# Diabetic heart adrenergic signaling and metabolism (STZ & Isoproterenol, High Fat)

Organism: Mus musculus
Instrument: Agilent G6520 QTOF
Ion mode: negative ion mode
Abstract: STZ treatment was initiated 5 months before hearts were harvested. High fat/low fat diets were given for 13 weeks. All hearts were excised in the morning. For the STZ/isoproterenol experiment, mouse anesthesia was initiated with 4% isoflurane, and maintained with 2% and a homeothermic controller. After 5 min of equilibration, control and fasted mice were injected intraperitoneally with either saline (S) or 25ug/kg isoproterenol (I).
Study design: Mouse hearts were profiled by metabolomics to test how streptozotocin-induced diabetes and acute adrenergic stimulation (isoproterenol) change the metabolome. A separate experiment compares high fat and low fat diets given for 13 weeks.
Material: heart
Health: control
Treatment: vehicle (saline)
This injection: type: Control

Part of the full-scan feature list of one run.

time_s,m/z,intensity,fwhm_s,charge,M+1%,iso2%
129,258.064,5.1e3,9,-,-,-
129,277.049,5.1e3,18,-,-,-
130,679.509,1.9e4,15,-,-,-
130,703.486,1.4e4,13,1,48,-
130,680.526,1.4e4,14,-,-,-
130,705.496,1.3e4,9,1,45,-
130,671.570,1.2e4,15,-,-,-
130,668.553,7.4e3,16,-,-,-
130,421.283,7.2e3,11,1,30,-
130,577.321,7.2e3,16,-,-,-
131,629.468,4.4e4,7,1,37,25
131,659.488,8.5e3,8,-,-,-
131,279.031,8.2e3,13,-,-,-
131,731.514,7.9e3,12,1,47,45
132,672.567,1.2e4,15,1,40,-
133,627.462,6.6e4,6,-,-,-
133,670.567,2.7e4,15,-,-,-
133,687.558,4.6e3,4,-,-,-
134,653.470,1.4e5,9,-,-,-
134,655.483,1.1e5,10,-,-,-
134,654.491,6.4e4,6,-,-,-
134,656.509,4.6e4,5,-,-,-
134,657.502,3.2e4,11,-,-,-
134,677.521,2.1e4,17,1,69,-
134,686.577,1.2e4,16,-,-,-
137,685.565,1.6e4,16,-,-,-
138,682.556,4.1e4,14,-,-,-
138,684.571,3.6e4,16,-,-,-
138,683.528,3.4e4,13,-,-,-
139,955.944,4.7e5,15,1,20,33
139,681.501,5.7e4,10,-,-,-
139,614.508,3.5e4,10,1,42,38
139,982.962,2.1e4,16,1,21,6
139,134.887,7.9e3,12,-,-,-
139,116.922,5.1e3,13,-,-,-
140,441.117,3.0e4,10,1,33,42
140,119.030,1.7e4,25,1,7,-
140,642.535,1.4e4,10,1,40,34
140,640.522,1.3e4,9,1,60,-
140,709.919,5.6e3,17,1,19,40
141,211.070,5.6e3,8,1,17,-
142,604.285,1.1e5,3,-,-,-
142,603.287,8.5e4,3,-,-,-
142,264.149,3.1e4,7,1,16,-
142,313.086,2.7e4,4,1,15,35
142,355.097,6.9e3,5,-,-,-
142,592.343,5.5e3,5,2,67,-
143,530.283,9.0e4,11,1,26,34
143,528.288,1.2e4,7,1,29,-
143,327.220,1.1e4,7,1,22,-
143,1097.607,9.8e3,7,1,61,-
143,277.110,9.6e3,6,1,15,-
143,1169.606,8.8e3,4,1,80,-
143,1125.634,7.1e3,8,1,54,43
144,626.326,4.2e5,5,1,35,26
144,552.292,6.9e4,6,1,33,-
144,481.219,3.1e4,6,1,31,-
144,121.034,2.5e4,4,-,-,-
144,598.297,1.9e4,6,1,36,21
144,566.309,1.4e4,4,1,34,-
144,1121.634,1.2e4,6,1,64,56
144,513.208,8.4e3,6,1,34,-
144,507.236,6.6e3,4,-,-,-
144,483.233,6.3e3,6,1,33,-
144,457.218,6.2e3,8,1,27,-
144,303.220,5.1e3,5,-,-,-
144,1147.646,5.0e3,4,1,54,-
145,578.324,1.5e5,5,1,31,-
145,580.334,1.1e5,6,1,30,-
145,504.291,2.2e4,8,1,33,-
145,433.220,1.9e4,7,1,20,-
145,255.222,1.6e4,9,-,-,-
145,506.307,1.4e4,8,1,41,-
145,538.331,1.1e4,6,1,28,-
145,606.327,7.6e3,6,1,36,-
145,152.988,6.0e3,9,-,-,-
145,793.529,5.5e3,29,-,-,-
145,1149.671,5.5e3,5,1,67,35
145,990.552,5.4e3,6,1,55,33
145,297.231,5.3e3,6,-,-,-
145,295.215,5.0e3,6,1,22,-
145,1004.568,4.9e3,6,1,61,-
145,1073.633,4.8e3,4,1,58,101
146,554.326,4.0e5,6,1,28,-
146,582.356,2.5e5,7,1,31,-
146,556.307,1.1e5,8,1,28,56
146,480.292,6.7e4,8,1,29,6
146,409.221,5.1e4,8,1,22,4
146,508.322,3.8e4,8,1,28,6
146,435.236,2.5e4,8,1,28,-
146,394.992,1.2e4,6,1,15,89
146,568.341,1.1e4,7,1,28,-
146,540.318,8.1e3,7,-,-,-
146,1077.663,7.7e3,6,1,58,34
146,459.233,5.2e3,10,-,-,-
146,928.538,4.8e3,6,1,47,-
147,584.341,6.4e4,8,1,28,8
147,437.251,3.7e4,9,1,22,-
147,432.965,2.6e4,8,1,15,55
147,430.968,2.2e4,8,1,12,-
